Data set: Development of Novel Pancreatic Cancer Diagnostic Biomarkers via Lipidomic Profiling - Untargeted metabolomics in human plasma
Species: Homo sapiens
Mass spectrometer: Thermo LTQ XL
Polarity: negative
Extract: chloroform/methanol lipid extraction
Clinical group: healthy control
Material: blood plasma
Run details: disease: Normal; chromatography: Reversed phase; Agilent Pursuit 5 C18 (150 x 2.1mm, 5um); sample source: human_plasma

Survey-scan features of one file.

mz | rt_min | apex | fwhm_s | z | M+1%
698.5 | 7.80 | 6.3e4 | 5 | 1 | 49
157.0 | 7.80 | 5.3e4 | 11 | - | -
249.0 | 7.80 | 4.2e4 | 8 | - | -
127.0 | 7.80 | 4.0e4 | 13 | - | -
344.0 | 7.80 | 3.0e4 | 13 | - | -
139.0 | 7.80 | 2.2e4 | 7 | - | -
581.5 | 7.80 | 2.2e4 | 5 | - | -
293.2 | 7.81 | 1.9e4 | 4 | - | -
786.6 | 7.84 | 2.3e4 | 5 | - | -
812.6 | 7.88 | 3.3e4 | 7 | 1 | 50
816.6 | 7.88 | 1.6e4 | 5 | - | -
138.0 | 7.88 | 1.0e4 | 5 | - | -
159.0 | 7.90 | 1.9e4 | 12 | - | -
775.6 | 7.94 | 9.6e4 | 7 | 1 | 47
239.1 | 7.94 | 1.2e4 | 7 | - | -
838.6 | 7.95 | 2.0e4 | 6 | - | -
878.6 | 8.00 | 3.6e4 | 8 | 1 | 45
778.6 | 8.00 | 3.4e4 | 7 | 1 | 41
233.2 | 8.00 | 1.0e4 | 40 | - | -
91.0 | 8.03 | 1.7e4 | 33 | - | -
804.6 | 8.12 | 1.8e5 | 10 | 1 | 47
801.6 | 8.12 | 1.1e4 | 6 | - | -
115.2 | 8.12 | 1.1e4 | 30 | - | -
163.0 | 8.15 | 8.4e3 | 8 | - | -
854.6 | 8.23 | 9.9e4 | 10 | 1 | 54
129.0 | 8.23 | 3.4e4 | 49 | - | -
111.0 | 8.23 | 2.9e4 | 51 | - | -
250.1 | 8.30 | 5.9e4 | 119 | 1 | 15
830.6 | 8.45 | 1.5e5 | 16 | 1 | 51
239.0 | 8.61 | 1.6e4 | 38 | - | -
175.0 | 8.66 | 1.3e4 | 10 | - | -
344.0 | 8.71 | 2.0e4 | 75 | - | -
229.2 | 8.71 | 1.1e4 | 9 | - | -
750.5 | 8.75 | 4.5e4 | 9 | 1 | 44
91.0 | 8.83 | 1.3e4 | 13 | - | -
127.0 | 8.83 | 1.1e4 | 8 | - | -
856.6 | 8.86 | 4.1e4 | 13 | 1 | 48
219.0 | 8.90 | 1.6e4 | 48 | - | -
790.6 | 8.95 | 1.2e4 | 7 | - | -
157.0 | 8.99 | 2.1e4 | 40 | - | -
